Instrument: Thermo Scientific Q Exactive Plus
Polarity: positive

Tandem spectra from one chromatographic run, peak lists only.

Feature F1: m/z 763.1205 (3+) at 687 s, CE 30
strong (>30%): 193.0496 237.0758 763.1202
medium (5-30%): 177.1121 194.0532 199.1251 221.1384 229.6518 238.0792 243.1515 281.1021 325.1283 369.1547 757.4453 757.7803 758.1141 1017.6287 1018.1301
weak (<5%): 176.0753 251.6643 255.0864 265.1650 273.6776 282.1064 413.1803 457.7511 751.4438 751.7790 758.4493 1018.6307 1025.5985

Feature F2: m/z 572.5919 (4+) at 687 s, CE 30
strong (>30%): 177.1120 193.0495 221.1385 237.0758
medium (5-30%): 168.1069 175.0963 190.1194 194.0528 198.0890 199.1254 221.6397 229.6518 238.0790 243.1514 251.6641 265.1636 273.6777 281.1020 283.1754 309.1914 325.1288 369.1539
weak (<5%): 164.1043 176.0750 199.6265 219.1222 243.6524 285.5146 295.6902 317.7051 327.2008 353.2168

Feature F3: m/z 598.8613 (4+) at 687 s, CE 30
strong (>30%): 177.1121 193.0495 237.0758
medium (5-30%): 194.0528 199.1252 221.1385 229.6518 238.0793 243.1515 251.6649 281.1021 325.1284 369.1548 594.6050 594.8554 595.1063 714.1136 792.8049 793.1378
weak (<5%): 168.1069 175.0962 176.0756 178.1155 207.6386 265.1649 283.1741 413.1797 435.7388 708.4412 792.4737

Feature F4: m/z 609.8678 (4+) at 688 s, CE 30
strong (>30%): 177.1121 193.0496 237.0759
medium (5-30%): 168.1020 194.0527 199.1251 221.1386 229.6519 238.0792 243.1516 251.6650 281.1021 293.1860 325.1284 369.1556 605.6105 605.8621 606.1133 728.7871 807.4811
weak (<5%): 175.0965 176.0755 180.1016 207.6392 265.1647 273.6781 283.1742 457.7500 479.7611 606.3625 609.8693 722.7777 723.1168 728.4527 734.1061 807.8118

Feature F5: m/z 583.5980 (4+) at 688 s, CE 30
strong (>30%): 177.1121 193.0495 221.1385 237.0759
medium (5-30%): 168.1069 175.0971 176.0760 194.0532 199.1255 199.6263 229.6514 238.0794 243.1515 243.6521 251.6643 265.1647 270.8398 273.6779 281.1019 283.1753 325.1285 369.1533
weak (<5%): 177.6141 190.1201 198.0883 207.6388 221.6403 230.1525 256.1643 282.1064 300.1911 305.8669 309.1913 327.2021 353.2171 361.1855

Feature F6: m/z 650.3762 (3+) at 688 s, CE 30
strong (>30%): 149.0233 177.1122 193.0495 221.1385 237.0758 281.1020 325.1280
medium (5-30%): 134.0894 146.0938 147.0656 154.0626 155.0986 168.1075 175.0962 176.0750 178.1155 190.1197 194.0531 199.1251 229.6518 235.0613 238.0797 243.1514 251.6650 265.1646 282.1052 283.1754 307.1188 369.1548 413.1806 413.7274 435.7388 442.7275 644.7025 645.0337 645.3720

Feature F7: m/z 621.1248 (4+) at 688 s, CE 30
strong (>30%): 177.1121 193.0495 237.0759
medium (5-30%): 194.0530 199.1253 221.1386 229.6520 238.0793 243.1516 251.6648 265.1648 281.1021 325.1284 369.1552 616.6183 616.8690 617.1186 621.1255 743.1297 743.4642 822.1557
weak (<5%): 175.0964 176.0753 207.6388 273.6780 283.1755 413.1793 435.7384 457.7505 479.7641 617.3705 737.7891 748.7805 763.4528 821.8228 822.4927

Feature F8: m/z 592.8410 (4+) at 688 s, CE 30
strong (>30%): 177.1121 193.0495 237.0758
medium (5-30%): 168.1070 194.0530 199.1252 221.1385 238.0792 243.1516 265.1648 281.1023 283.1751 325.1284
weak (<5%): 175.0967 176.0753 178.1154 190.1198 199.6270 221.6391 327.2014 344.1729 369.1552

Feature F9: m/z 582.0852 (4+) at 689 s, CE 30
strong (>30%): 177.1123 193.0497 237.0760
medium (5-30%): 164.1048 168.1069 175.0966 176.0756 194.0528 198.0890 199.1254 221.1387 238.0793 243.1519 265.1651 281.1022 282.1053 283.1750 325.1286 327.2020 369.1557 413.1818
weak (<5%): 178.1155 190.1198 199.6272 220.1018 221.6400 229.1074 229.6514 243.6533 273.6777 353.2159 371.2290

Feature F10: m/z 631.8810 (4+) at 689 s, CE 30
strong (>30%): 177.1122 193.0496 237.0760
medium (5-30%): 194.0531 199.1254 221.1386 229.6519 238.0794 243.1518 251.6650 281.1021 325.1285 369.1551 627.6254 627.8766 628.1265 631.8823 757.8062 758.1418
weak (<5%): 175.0965 176.0757 207.6386 265.1649 273.6774 283.1745 347.6867 353.2176 391.7133 413.7235 545.8049 628.3766 752.4678 778.1313 827.4811 836.8317 849.9947

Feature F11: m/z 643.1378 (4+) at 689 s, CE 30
strong (>30%): 177.1122 193.0497 237.0761
medium (5-30%): 194.0532 199.1253 221.1387 229.6521 238.0794 243.1515 251.6648 281.1024 325.1290 369.1550 638.6343 638.8830 639.1331 643.1399 772.8174
weak (<5%): 265.1650 273.6786 283.1744 413.1808 413.7269 435.7381 501.7779 639.3832 767.4719 772.4816 773.1506 778.1328 792.8068 851.5098

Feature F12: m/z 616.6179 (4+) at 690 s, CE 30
strong (>30%): 177.1122 193.0496 237.0760
medium (5-30%): 175.0965 176.0762 194.0529 199.1250 207.6391 221.1386 229.6517 238.0790 243.1510 251.6651 265.1651 281.1021 283.1752 295.6909 325.1283 369.1551
weak (<5%): 178.1154 190.1202 198.0890 199.6272 221.6403 243.6528 270.1490 273.6784 282.1065 285.5158 300.1910 309.1921 327.2014 353.2180 371.2292 413.1816 479.7653

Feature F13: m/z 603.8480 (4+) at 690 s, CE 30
strong (>30%): 177.1123 193.0497 221.1386 237.0761 281.1023
medium (5-30%): 168.1071 175.0965 176.0755 190.1202 194.0534 198.0888 199.1255 221.6408 238.0799 243.1520 265.1646 283.1753 309.1909 325.1288 369.1549 413.1797
weak (<5%): 178.1156 199.6273 212.1330 219.1235 220.1024 229.6517 255.0860 301.1555 326.1322 327.2012 353.2169 371.2289 415.2537 457.2081

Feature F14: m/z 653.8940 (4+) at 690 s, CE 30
strong (>30%): 193.0497 237.0760
medium (5-30%): 194.0530 199.1254 221.1387 229.6521 238.0794 243.1515 251.6651 281.1024 325.1285 369.1553 649.6385 649.8895 650.1395 650.3901 653.8971 787.1579 787.4929
weak (<5%): 207.6390 221.6401 265.1644 273.6784 283.1750 413.1802 413.7250 479.7644 501.7775 523.7924 778.1294 787.8271 792.4778 792.8053 807.4824 827.4806 893.5252

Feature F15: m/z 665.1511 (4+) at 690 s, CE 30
strong (>30%): 193.0497 237.0760
medium (5-30%): 194.0530 199.1255 221.1388 229.6520 238.0795 243.1518 251.6649 281.1023 325.1286 369.1548 660.6472 660.8961 661.1440 661.3960 665.1530 802.1705
weak (<5%): 207.6390 265.1647 283.1746 413.1813 792.4773 792.8048 801.8331 802.5014 807.4845 807.8167 822.1569 836.8335 872.0075

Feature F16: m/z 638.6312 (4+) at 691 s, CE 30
strong (>30%): 177.1122 193.0496 237.0759
medium (5-30%): 175.0963 176.0756 194.0533 198.0884 199.1252 221.1387 229.6523 238.0792 243.1518 251.6653 265.1646 281.1023 283.1749 325.1282 369.1556
weak (<5%): 178.1155 190.1198 219.1231 221.6400 243.6534 273.6779 282.1052 295.6913 326.1328 327.2016 413.1801

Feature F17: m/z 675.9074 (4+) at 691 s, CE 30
strong (>30%): 193.0495 237.0759
medium (5-30%): 194.0529 199.1253 221.1386 238.0793 243.1515 281.1022 325.1286 369.1546 671.6525 671.9026 672.1523 672.4015 675.9095 816.5086 816.8439
weak (<5%): 198.0885 207.6387 229.6518 251.6648 265.1644 273.6785 283.1740 413.1804 479.7653 501.7788 634.3814 807.4828 817.1818 821.8224 822.1556 836.4948 836.8310 851.5054

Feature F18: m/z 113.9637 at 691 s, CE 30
strong (>30%): 56.7454 70.2258 76.2757 82.8106 104.9885 108.4115

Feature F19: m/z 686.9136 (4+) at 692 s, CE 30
strong (>30%): 193.0495 237.0759
medium (5-30%): 194.0529 199.1253 221.1386 238.0793 251.6650 281.1021 325.1287 369.1545 682.6583 682.9083 683.1592 683.4086 686.9152 831.1833
weak (<5%): 198.0891 207.6387 229.6523 243.1516 265.1645 273.6779 282.1057 283.1750 413.1804 479.7649 645.3870 831.5188 831.8513 836.8342 851.5099

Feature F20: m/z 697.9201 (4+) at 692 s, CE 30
strong (>30%): 193.0496 237.0760
medium (5-30%): 194.0532 199.1252 221.1387 229.6516 238.0793 243.1516 251.6647 281.1021 325.1284 369.1544 656.3917 693.6636 693.9156 694.1664 694.4166 697.9210 845.8581 846.1950 846.5266
weak (<5%): 198.0888 265.1639 273.6781 282.1052 283.1749 413.1791 479.7643 656.6440 694.6667 836.8361 851.5101 851.8465 865.8483 866.1816 960.5775

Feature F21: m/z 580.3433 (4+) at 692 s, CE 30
strong (>30%): 177.1123 193.0497 237.0760
medium (5-30%): 168.1070 176.0755 194.0531 198.0887 199.1254 221.1387 238.0794 243.1517 265.1650 281.1024 283.1752 325.1288 369.1552 720.4365
weak (<5%): 175.0968 178.1158 190.1201 199.6273 221.6408 229.6519 282.1063 309.1905 327.2014 413.1818 576.3437 716.1784

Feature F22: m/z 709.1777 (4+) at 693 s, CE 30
strong (>30%): 237.0760 281.1022 709.1807
medium (5-30%): 198.0889 199.1253 221.1387 229.6522 238.0793 243.1517 251.6650 265.1651 282.1060 283.1742 307.1169 325.1286 326.1330 369.1548 413.1805 656.3941 667.4005 700.9033 704.6725 704.9221 705.1725 705.4220 851.5090 860.5349 866.1805
weak (<5%): 221.6412 273.6782 667.1515 667.6480 705.6738 836.8321 860.8760 865.8534

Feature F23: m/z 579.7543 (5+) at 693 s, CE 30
strong (>30%): 221.1387 237.0761
medium (5-30%): 199.1253 238.0793 243.1515 265.1649 281.1025 283.1753 325.1286 369.1550 413.1815 576.3503 715.9319 720.1866 720.4369
weak (<5%): 199.6273 220.1019 221.6406 229.6523 239.1480 251.6645 263.0915 282.1060 309.1914 326.1342 327.2017 353.2169 572.9438 576.5480 656.9091 716.1810 719.9307 720.6857

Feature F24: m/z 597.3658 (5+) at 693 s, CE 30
strong (>30%): 237.0760
medium (5-30%): 221.1386 238.0794 243.1517 265.1648 281.1023 325.1288 369.1544 593.9598 741.9493 742.1979 742.4496 742.6965
weak (<5%): 221.6401 229.6520 251.6645 273.6783 282.1057 283.1753 327.2018 353.2184 413.1798 594.1594 678.9241 737.9438

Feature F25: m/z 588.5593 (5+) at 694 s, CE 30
strong (>30%): 221.1386 237.0759 281.1022
medium (5-30%): 229.6524 238.0793 243.1519 251.6644 265.1646 283.1753 309.1920 325.1286 327.2008 369.1548 413.1804 581.5507 581.7498 581.9512 585.1551 585.3544 731.1887 731.4440
weak (<5%): 219.0649 219.1228 220.1023 221.6401 273.6777 282.1059 295.1456 307.1174 326.1317 353.2152 371.2277 457.2060 584.9534 585.5520 731.6922

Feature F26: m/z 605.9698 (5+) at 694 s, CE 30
strong (>30%): 237.0759 281.1023
medium (5-30%): 221.1387 238.0794 243.1513 265.1645 283.1748 301.1551 325.1285 369.1549 413.1804 602.7676 602.9645 753.2077 753.4532
weak (<5%): 221.6404 229.6520 251.6648 263.0912 273.1331 282.1052 307.1186 309.1920 326.1316 327.2009 353.2170 457.2044 599.1613 599.3619 601.8480 602.5620 748.9470 752.9650 1020.5574

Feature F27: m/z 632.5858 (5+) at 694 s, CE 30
strong (>30%): 237.0759
medium (5-30%): 221.1386 238.0793 243.1514 265.1647 281.1023 325.1284 369.1551 628.9803 629.1813 629.3821 632.5851 786.2247
weak (<5%): 221.6404 229.6519 251.6641 282.1060 283.1749 309.1910 327.2010 413.1801 627.8771 629.5818 727.2064 785.9827 786.4727

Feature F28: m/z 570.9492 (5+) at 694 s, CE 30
strong (>30%): 199.1251 221.1385 237.0758 281.1019 325.1285 369.1545
medium (5-30%): 198.0883 199.6276 220.1017 221.6401 229.6516 238.0789 239.1486 243.1514 251.1197 251.6639 263.0912 265.1645 273.6777 282.1060 283.1748 295.1463 307.1191 309.1910 326.1322 327.2004 353.2169 413.1808 457.2069 547.3330 564.1400 564.3399 567.5465 591.3602 635.3855 696.4401

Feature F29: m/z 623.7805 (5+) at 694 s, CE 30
strong (>30%): 221.1384 237.0758 281.1020
medium (5-30%): 229.6523 238.0792 243.1514 265.1643 283.1753 325.1283 369.1546 413.1801 620.3746 620.5734 620.7772 623.7791 775.2182 775.4680
weak (<5%): 219.1226 220.1022 221.6398 239.1492 243.6529 251.6639 263.0915 282.1052 307.1188 309.1908 326.1335 327.2016 353.2165 397.2438 590.3603 616.9706 617.1694 620.1773

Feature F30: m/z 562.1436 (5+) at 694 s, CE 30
strong (>30%): 193.0495 199.1251 221.1384 237.0758 281.1019 325.1284 369.1544
medium (5-30%): 194.0529 198.0888 219.0655 220.1027 221.6394 229.6515 238.0788 243.1517 251.1211 251.6650 255.0858 263.0904 265.1644 273.1331 273.6779 282.1057 283.1748 307.1181 309.1912 317.1573 326.1318 327.2025 353.2162 413.1799 457.2058 555.3354 555.5347 558.7396 679.4173

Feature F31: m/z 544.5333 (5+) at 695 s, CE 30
strong (>30%): 193.0496 199.1252 221.1386 237.0760 281.1022 325.1287 369.1546
medium (5-30%): 190.1190 194.0530 198.0887 198.5907 199.6272 219.0658 220.1022 221.6411 229.6507 238.0795 243.1518 251.1199 251.6646 255.0868 263.0916 265.1634 273.1336 282.1068 283.1758 295.1459 307.1176 309.1911 317.1607 326.1324 327.2009 371.2290 413.1816 415.2550 457.2087

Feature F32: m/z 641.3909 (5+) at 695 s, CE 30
strong (>30%): 221.1386 237.0760 281.1022
medium (5-30%): 229.6522 238.0792 243.1518 251.6650 265.1651 282.1057 283.1753 309.1910 325.1286 326.1330 327.2021 353.2174 369.1547 413.1805 634.3840 634.5822 634.7861 637.7878 637.9847 638.1861 638.3863 641.3927
weak (<5%): 220.1023 221.6409 263.0919 273.1332 307.1177 371.2298 457.2048 635.3854 638.5898 742.2014 797.4874

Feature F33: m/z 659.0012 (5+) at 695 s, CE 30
strong (>30%): 237.0760 281.1023
medium (5-30%): 238.0795 243.1517 251.6649 265.1644 282.1053 283.1751 325.1287 369.1546 413.1805 652.1934 655.4003 655.5977 655.7956 655.9971 656.1989 659.0023
weak (<5%): 229.6518 243.6534 263.0926 273.6779 307.1183 309.1913 326.1320 327.2015 353.2176 371.2283 397.2436 457.2063 651.9954 652.3990 753.2054 764.2138 764.4598 819.2476

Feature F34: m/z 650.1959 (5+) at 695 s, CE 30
strong (>30%): 237.0760 281.1023 325.1285
medium (5-30%): 229.6518 238.0797 243.1520 251.6648 263.0915 265.1647 282.1063 283.1750 307.1176 309.1921 326.1326 327.2014 369.1549 413.1811 643.3883 646.5924 646.7916 646.9912 647.1921
weak (<5%): 239.1492 243.6524 255.0862 273.6776 323.1131 353.2180 370.1588 371.2277 415.2549 457.2064 643.5858 647.3938 753.2122 753.4578

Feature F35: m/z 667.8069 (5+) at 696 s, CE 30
strong (>30%): 237.0759 281.1021
medium (5-30%): 229.6520 238.0794 243.1515 251.6649 265.1648 273.6786 282.1057 283.1753 309.1911 325.1286 327.2013 369.1549 413.1805 660.9976 664.2001 664.4008 664.6010 664.8004 667.8072 797.4832
weak (<5%): 243.6528 255.0865 263.0913 307.1186 326.1320 353.2178 370.1580 397.2427 457.2069 634.3854 660.8060 661.1961 664.9948 775.2224

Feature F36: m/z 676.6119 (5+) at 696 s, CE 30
strong (>30%): 237.0759 281.1021
medium (5-30%): 238.0793 243.1515 251.6649 265.1646 282.1053 283.1751 309.1917 325.1285 369.1547 413.1801 669.8024 673.0104 673.2083 673.4063 673.6067 674.0864 674.4124 676.6109
weak (<5%): 263.0915 273.6779 307.1175 326.1319 327.2008 353.2168 371.2298 397.2437 457.2063 634.3836 670.0029 673.8071 673.8985 674.2446 786.4739 808.2438

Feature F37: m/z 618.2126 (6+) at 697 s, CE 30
strong (>30%): 281.1022 325.1287 369.1548
medium (5-30%): 263.0916 265.1648 273.6772 282.1060 283.1749 295.6906 300.1914 307.1176 309.1913 323.1136 326.1330 327.2015 353.2168 371.2292 397.2435 413.1821 457.2072 612.5410 612.7061 612.8688 614.1668 614.3658 615.2068 615.3762 615.5417 615.7010 635.3863 696.4403 723.4333 738.2496 738.4457 767.4651 872.5471

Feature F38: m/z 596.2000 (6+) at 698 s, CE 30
strong (>30%): 385.0918 429.1182 561.1970
medium (5-30%): 281.1021 325.1283 369.1545 386.0952 430.1215 473.1445 579.2075
weak (<5%): 359.0765 517.1708 562.1999 580.2108

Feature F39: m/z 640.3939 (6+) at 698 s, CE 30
strong (>30%): 265.1646 281.1021 325.1285 369.1549 385.0919
medium (5-30%): 263.0912 270.8392 273.6782 282.1054 283.1750 285.5159 307.1181 309.1908 317.1587 323.1121 326.1324 327.2001 353.2179 370.1592 371.2276 397.2431 413.1804 415.2544 429.1177 457.2068 591.3582 623.2320 634.3902 634.7164 634.8808 635.3892 637.3895 637.5552 637.7205 679.4144 740.4632

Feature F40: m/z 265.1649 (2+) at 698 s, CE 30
strong (>30%): 52.8859 54.2707 70.6236 73.0290 80.0547 89.0596 95.0852 109.1011 173.6623 441.2812
